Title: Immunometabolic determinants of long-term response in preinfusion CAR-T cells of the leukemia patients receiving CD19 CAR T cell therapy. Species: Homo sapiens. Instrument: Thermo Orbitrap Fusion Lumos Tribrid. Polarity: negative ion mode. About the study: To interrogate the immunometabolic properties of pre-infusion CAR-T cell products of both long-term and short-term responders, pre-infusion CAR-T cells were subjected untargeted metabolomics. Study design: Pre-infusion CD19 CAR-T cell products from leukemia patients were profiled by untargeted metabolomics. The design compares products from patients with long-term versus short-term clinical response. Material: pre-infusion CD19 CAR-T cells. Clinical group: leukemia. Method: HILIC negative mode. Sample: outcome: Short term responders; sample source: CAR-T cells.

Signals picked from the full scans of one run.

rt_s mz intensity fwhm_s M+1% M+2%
552 363.0349 9.9e4 3 - -
552 346.8427 7.7e4 33 - -
552 378.9814 6.0e4 6 - -
552 467.0352 6.0e4 3 - -
552 158.9254 5.8e4 10 - -
552 196.9510 4.0e4 9 - -
552 565.0120 3.9e4 3 - -
552 437.0610 3.2e4 2 - -
552 154.0624 3.1e4 25 - -
552 236.9026 2.1e5 9 - -
552 314.8801 1.0e5 10 - -
552 233.0778 3.9e4 5 - -
553 234.9137 2.8e5 10 - -
553 114.0276 2.7e5 7 - -
553 613.1410 1.8e5 4 23 -
553 278.9496 4.0e4 9 - -
553 320.0624 1.3e5 4 - -
553 302.0518 1.0e5 4 - -
553 217.9894 3.1e4 9 - -
554 87.0087 2.4e5 8 - -
554 113.0213 1.9e5 6 - -
554 412.8826 8.7e4 16 - -
554 337.0825 6.2e4 4 - -
554 535.0380 4.2e4 4 - -
554 258.9500 4.1e4 9 - -
554 204.0141 3.7e4 5 - -
555 140.0118 3.0e5 2 - -
555 336.8874 2.6e5 31 - -
555 73.0295 2.1e5 5 - -
555 252.9242 2.1e5 10 - -
555 242.0798 2.1e5 21 - -
555 198.9838 2.0e5 32 - -
555 94.9807 1.8e5 15 - -
555 280.0356 1.4e5 17 - -
555 426.0226 1.3e5 14 12 -
555 112.9373 1.1e5 4 - -
555 312.8911 1.0e5 7 - -
555 202.4756 9.6e4 6 - -
555 334.8798 9.6e4 9 - -
555 201.0261 9.4e4 19 - -
555 201.6860 8.5e4 7 - -
555 434.8643 8.4e4 10 - -
555 409.0757 8.3e4 12 - -
555 259.9705 8.3e4 11 - -
555 175.9464 7.0e4 27 21 -
555 202.0451 6.4e4 3 - -
555 98.9738 6.4e4 3 - -
555 444.8199 5.0e4 16 - -
555 246.9503 4.9e4 7 - -
555 248.8659 4.8e4 32 - -
555 554.8236 4.0e4 4 - -
555 330.9017 3.8e4 8 - -
555 89.8136 3.5e4 6 - -
555 296.8698 3.4e4 8 - -
555 255.9128 3.2e4 8 - -
555 202.1287 3.1e4 7 - -
555 372.8580 3.1e4 6 - -
555 532.8413 3.0e4 12 - -
556 168.0431 1.7e5 21 8 -
556 191.0108 1.1e5 12 - -
556 265.9288 7.2e4 12 - -
556 318.8767 6.7e4 10 - -
556 356.8619 4.8e4 8 - -
556 196.9768 4.4e4 3 - -
556 202.0378 4.0e4 7 - -
556 235.9129 3.1e4 5 - -
556 456.8466 6.7e4 8 - -
556 373.0988 6.0e4 5 - -
557 275.0885 1.4e5 4 - -
557 191.0100 9.5e4 28 - -
557 466.8014 4.8e4 9 - -
557 119.0250 3.7e4 4 - -
557 98.9558 1.4e5 2 - -
558 114.0276 2.2e5 3 - -
559 455.0719 2.6e5 4 18 -
559 587.0303 1.1e5 3 - -
559 254.9039 8.4e4 5 - -
559 252.9424 5.0e4 4 - -
559 314.8958 4.7e4 6 - -
559 685.0073 4.1e4 4 - -
559 216.9188 2.9e5 4 - -
559 98.0247 1.3e5 13 - -
559 216.9092 1.2e5 4 - -
559 79.9573 9.7e4 5 - -
559 131.0350 9.5e4 8 - -
559 238.9007 9.5e4 5 - -
559 97.9594 8.5e4 5 - -
559 265.9194 6.7e4 6 - -
559 282.9530 4.2e4 4 - -
559 210.9004 3.6e4 5 - -
559 288.9869 3.3e4 4 - -
560 174.9375 2.8e5 5 - -
560 191.0117 9.2e4 5 - -
560 98.9643 7.0e4 5 - -
560 178.9633 6.8e4 4 - -
560 196.9237 5.7e4 3 - -
560 200.9454 5.3e4 5 - -
560 462.0672 3.2e4 5 - -
560 230.5297 4.1e4 4 - -
561 294.9934 8.1e4 30 - -
561 354.0613 7.8e4 3 - -
561 336.8776 5.4e4 5 - -
561 96.9758 4.7e4 5 - -
561 261.0728 3.5e4 5 - -
561 140.0118 1.8e5 19 - -
562 588.0754 6.1e4 4 - -
562 299.0185 3.9e4 22 - -
562 116.0254 1.6e5 6 - -
564 114.0276 2.4e5 3 - -
564 73.0295 2.1e5 11 - -
564 133.0143 1.9e5 3 - -
564 131.0350 7.6e4 4 - -
564 195.0365 4.0e4 11 - -
564 124.1220 2.1e5 11 - -
564 455.0808 1.2e5 10 - -
564 202.0445 6.3e4 3 - -
564 349.0544 4.8e4 5 - -
564 310.9021 4.0e4 25 - -
564 519.1567 3.6e4 5 - -
565 142.0203 6.9e4 111 - -
565 338.0664 6.7e4 4 - -
565 76.9700 3.1e4 56 - -
565 96.9720 8.9e4 9 - -
565 296.0380 5.3e4 6 - -
565 289.1153 4.7e4 4 - -
565 202.8095 3.9e4 6 - -
566 308.8870 6.5e4 36 - -
566 239.0163 4.8e4 6 - -
566 114.0276 2.0e5 3 - -
566 96.9759 5.0e4 2 - -
566 338.8988 3.5e4 21 - -
566 234.9214 3.5e4 31 - -
566 208.9209 3.1e4 9 - -
567 133.0143 1.9e5 3 - -
567 274.9051 3.7e4 22 - -
567 129.0558 1.6e5 9 - -
567 131.0350 8.3e4 6 - -
567 256.8956 3.8e4 20 - -
568 113.0213 1.6e5 4 - -
568 202.4722 5.6e4 9 - -
568 91.0301 1.1e5 3 - -
569 111.0200 3.4e5 14 - -
569 119.0170 2.3e5 10 - -
569 124.1219 2.2e5 9 - -
569 334.8731 6.1e4 19 - -
569 191.0364 3.5e4 26 - -
569 238.9105 5.0e4 21 - -
570 299.9579 6.0e4 45 - -
570 202.0438 5.3e4 7 - -
570 98.9738 5.0e4 7 - -
570 114.0276 1.9e5 9 - -
570 91.0302 1.6e5 4 - -
570 94.9806 1.6e5 7 - -
570 191.0120 9.2e4 16 - -
571 133.0143 1.8e5 15 - -
571 114.0197 1.1e5 5 - -
571 292.8915 7.5e4 24 - -
571 292.9458 3.9e4 39 - -
572 87.0088 2.5e5 25 - -
572 113.0214 1.5e5 11 - -
572 604.0700 7.6e4 3 - -
572 260.9756 7.2e4 24 - -
572 368.8246 5.7e4 21 - -
572 202.0551 4.9e4 3 - -
572 233.9242 4.3e4 55 - -
572 174.9543 3.6e4 20 - -
572 286.9450 3.2e4 19 - -
572 112.9993 3.0e5 41 5 -
572 116.0255 1.8e5 12 8 -
572 330.8693 6.7e4 22 - -
572 314.9276 3.2e4 23 - -
573 88.0040 2.4e5 29 - -
573 202.0575 1.3e5 5 - -
573 298.9315 7.8e4 31 - -
573 318.5117 1.5e5 4 22 -
573 95.0251 1.4e5 100 - -
575 425.0808 5.2e4 5 - -
575 166.9839 3.5e4 64 - -
575 131.0350 9.2e4 7 - -
575 98.9738 3.8e4 4 - -
576 129.0558 1.5e5 4 - -
576 121.0295 2.0e5 18 - -
576 371.0830 1.4e5 5 13 -
576 256.9611 6.6e4 47 - -
577 232.9246 2.7e5 55 - -
577 96.9761 5.9e4 6 - -
577 202.0897 3.3e5 3 - -
577 91.0302 1.5e5 4 - -
577 78.9609 6.3e4 5 - -
577 263.9396 4.4e4 26 - -
578 85.0043 3.0e5 5 - -
578 579.0276 1.0e5 3 16 -
578 78.9616 5.0e4 6 - -
579 96.9602 2.6e5 4 - -
579 128.0354 1.8e5 8 - -
579 114.0276 1.5e5 3 - -
579 292.9134 1.1e5 24 - -
579 212.9104 6.2e4 76 - -
579 392.0727 5.2e4 6 - -
579 270.8476 4.0e4 21 - -
